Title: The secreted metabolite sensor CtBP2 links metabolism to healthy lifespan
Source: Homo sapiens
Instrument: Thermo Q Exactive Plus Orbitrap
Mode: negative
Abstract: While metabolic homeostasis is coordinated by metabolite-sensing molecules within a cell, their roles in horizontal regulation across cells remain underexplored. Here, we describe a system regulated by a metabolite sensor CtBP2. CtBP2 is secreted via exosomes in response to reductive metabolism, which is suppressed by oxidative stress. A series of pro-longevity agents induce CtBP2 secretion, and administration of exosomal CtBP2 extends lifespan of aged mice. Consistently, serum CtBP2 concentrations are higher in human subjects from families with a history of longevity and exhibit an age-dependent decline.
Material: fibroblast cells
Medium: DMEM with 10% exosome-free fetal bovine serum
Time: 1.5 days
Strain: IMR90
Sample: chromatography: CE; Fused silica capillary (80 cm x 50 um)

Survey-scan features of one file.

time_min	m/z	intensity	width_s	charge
7.27	314.905	5.6e3	12	-
7.27	510.859	4.6e3	8	-
7.28	174.947	3.6e4	17	-
7.28	203.067	1.6e4	4	1
7.28	253.050	1.4e4	4	1
7.28	334.879	1.3e4	7	-
7.28	586.854	1.2e4	8	-
7.28	301.044	6.5e3	3	-
7.28	414.845	6.2e3	7	-
7.28	254.913	5.4e3	13	-
7.28	409.145	5.0e3	8	-
7.28	194.946	2.1e5	26	-
7.28	292.923	1.1e5	25	-
7.28	390.900	5.6e4	11	-
7.28	176.936	3.3e4	20	-
7.28	488.877	2.3e4	8	-
7.28	76.970	1.6e4	4	-
7.28	187.072	9.8e3	3	-
7.28	216.928	7.3e3	25	-
7.29	75.562	1.9e4	9	-
7.29	191.056	1.2e4	3	1
7.29	141.017	1.2e4	40	-
7.29	193.035	6.7e3	4	-
7.29	423.161	5.1e3	19	-
7.30	610.799	2.1e4	7	-
7.30	207.012	4.6e3	19	-
7.32	190.054	6.3e4	3	1
7.32	288.031	9.1e3	3	-
7.33	348.031	1.2e4	4	1
7.34	195.051	1.2e5	7	-
7.34	250.054	9.4e4	4	1
7.34	94.981	4.3e4	8	-
7.34	399.095	4.0e4	4	1
7.34	108.996	3.7e4	8	-
7.34	293.028	2.5e4	7	1
7.34	76.970	1.6e4	3	-
7.34	446.112	1.3e4	3	1
7.34	391.004	1.1e4	6	-
7.34	398.098	1.1e4	4	1
7.34	406.075	9.1e3	5	1
7.34	213.017	8.2e3	4	-
7.34	314.064	4.6e3	4	-
7.34	308.098	2.9e4	5	1
7.34	629.134	1.4e4	4	1
7.34	73.793	1.1e4	3	-
7.34	134.047	6.9e3	4	-
7.34	727.111	5.6e3	4	-
7.34	871.077	5.0e3	4	1
7.35	664.117	2.8e5	4	1
7.35	331.555	1.5e5	4	2
7.35	762.095	6.5e4	4	1
7.35	157.123	4.6e4	4	1
7.35	809.093	1.7e4	3	1
7.35	860.072	1.4e4	4	1
7.35	529.062	9.4e3	3	1
7.35	958.049	6.4e3	4	1
7.35	144.992	4.8e3	31	-
7.36	613.139	2.0e5	4	1
7.36	711.116	5.6e4	4	1
7.36	322.044	3.2e4	4	1
7.36	75.561	1.7e4	10	-
7.36	290.088	1.5e4	4	1
7.36	151.026	7.0e3	4	-
7.36	907.071	5.4e3	4	1
7.37	96.960	5.0e3	2	-
7.39	196.054	7.2e3	7	-
7.40	219.062	6.4e3	5	-
7.40	356.015	5.4e3	3	-
7.40	192.066	5.1e3	4	-
7.41	160.061	1.5e5	4	1
7.41	258.038	3.9e4	4	1
7.41	108.996	3.5e4	17	-
7.41	158.925	7.9e3	4	-
7.41	181.072	2.7e4	2	1
7.41	279.048	9.6e3	2	-
7.41	241.093	9.6e3	2	-
7.41	290.010	6.1e3	4	-
7.41	377.025	5.4e3	2	-
7.43	905.075	1.7e4	7	1
7.43	856.087	1.1e4	6	2
7.43	143.108	5.7e3	4	-
7.44	807.098	7.4e4	6	1
7.44	307.069	9.2e3	4	2
7.44	946.500	4.9e3	3	-
7.45	302.033	4.8e3	4	-
7.46	338.048	5.8e4	5	1
7.46	709.622	5.7e4	4	1
7.46	917.221	4.5e4	4	2
7.46	604.069	4.5e4	4	1
7.46	301.531	3.0e4	4	-
7.46	181.050	2.4e4	4	1
7.46	615.146	7.9e3	4	-
7.46	671.123	5.9e3	5	2
7.46	913.172	5.2e3	3	3
7.46	880.847	5.0e3	4	3
7.47	306.066	2.6e5	4	2
7.47	272.089	8.8e4	4	1
7.47	682.014	7.1e4	5	1
7.47	306.076	6.5e4	4	1
7.47	758.110	6.0e4	5	2
7.47	304.061	5.5e4	5	1
7.47	354.057	4.9e4	5	1
7.47	660.132	4.8e4	4	2
7.47	966.210	4.7e4	4	2
7.47	1015.198	2.7e4	3	2
7.47	78.793	1.8e4	4	-
7.47	633.126	1.6e4	5	1
7.47	905.685	8.8e3	3	2
7.47	254.078	8.0e3	4	-
7.47	128.035	7.9e3	4	-
7.47	880.513	7.7e3	3	-
7.47	76.268	7.1e3	4	-
7.47	307.064	7.1e3	4	-
7.47	152.788	6.2e3	4	-
7.47	702.046	5.7e3	5	-
7.47	847.855	5.7e3	4	3
7.47	192.033	1.8e4	8	-
7.47	296.063	1.7e4	5	2
7.47	697.586	1.1e4	3	2
7.47	354.559	1.0e4	5	-
7.47	203.043	6.4e3	5	-
7.47	731.103	6.4e3	6	-
7.47	954.675	6.2e3	3	2
7.47	815.529	5.6e3	3	-
7.47	355.055	4.7e3	3	-
7.47	235.039	4.4e3	5	-
7.48	588.074	1.2e5	4	1
7.48	293.534	6.5e4	4	2
7.48	807.599	1.2e4	6	-
7.48	648.598	6.1e3	3	2
7.48	1011.483	5.2e3	3	-
7.49	686.051	1.4e4	4	1
7.49	468.129	1.2e4	4	1
7.50	260.023	1.9e4	3	1
7.51	386.095	8.1e3	4	2
7.51	696.975	4.8e3	3	-
7.52	76.970	1.6e4	4	-
7.52	236.902	9.7e3	4	-
7.52	216.928	8.1e3	4	-
7.52	173.057	7.6e3	3	-
7.52	254.913	6.2e3	4	-
7.52	394.975	4.8e3	23	-
7.53	292.923	9.6e4	5	-
7.53	390.900	4.6e4	3	-
7.53	488.877	2.1e4	3	-
7.53	610.799	1.9e4	3	-
7.53	75.561	1.7e4	8	-
7.53	512.822	1.6e4	3	-
7.53	334.879	1.2e4	3	-
7.53	586.854	1.0e4	3	-
7.53	158.925	7.7e3	5	-
7.53	432.856	6.0e3	3	-
7.53	412.882	5.1e3	4	-
7.53	314.905	4.6e3	4	-
7.53	409.145	4.8e3	3	-
7.55	176.056	2.0e4	3	1
7.55	143.108	1.2e4	4	-
7.55	78.230	1.0e4	2	-
7.55	948.995	5.8e3	3	-
7.56	900.005	1.9e4	7	-
7.56	997.982	9.8e3	4	1
7.58	232.072	7.7e3	2	-
7.58	111.019	5.3e3	3	-
7.59	282.038	2.9e4	4	-
7.60	160.061	3.5e4	4	1
7.60	78.230	1.9e4	5	-
7.60	192.033	9.7e3	4	-
7.60	392.138	4.9e3	3	-
7.60	494.046	2.7e5	4	1
7.60	323.028	2.9e4	4	-
7.60	111.020	2.2e4	4	-
7.60	151.520	9.6e3	4	-
7.60	75.635	8.3e3	4	-
7.60	617.064	6.9e3	3	2
7.60	644.030	4.7e3	5	-
7.61	802.028	9.3e4	6	1
7.61	682.014	5.1e4	5	1
7.61	628.056	2.2e4	5	1
7.61	1007.592	1.9e4	3	2
7.61	350.527	1.8e4	5	2
7.61	824.009	6.9e3	6	-
7.62	726.032	1.4e4	6	1
7.62	901.008	7.0e3	3	-
7.63	212.023	3.2e4	4	-
7.63	852.092	2.0e4	4	1
7.63	293.070	1.3e4	4	-
7.63	310.000	5.1e3	3	-
7.64	329.046	9.1e4	3	1
7.64	211.001	3.2e4	4	1
7.64	561.123	1.2e4	2	-
7.64	558.064	9.5e3	4	1
7.64	308.978	4.9e3	4	-
7.65	427.023	1.2e4	3	-
7.65	554.123	1.0e4	4	-
7.65	190.072	5.3e3	6	-
7.66	216.928	7.7e3	4	-
7.67	76.970	1.5e4	3	-
7.67	334.879	1.4e4	6	-
7.67	412.882	7.6e3	6	-
7.67	154.947	6.0e3	9	-
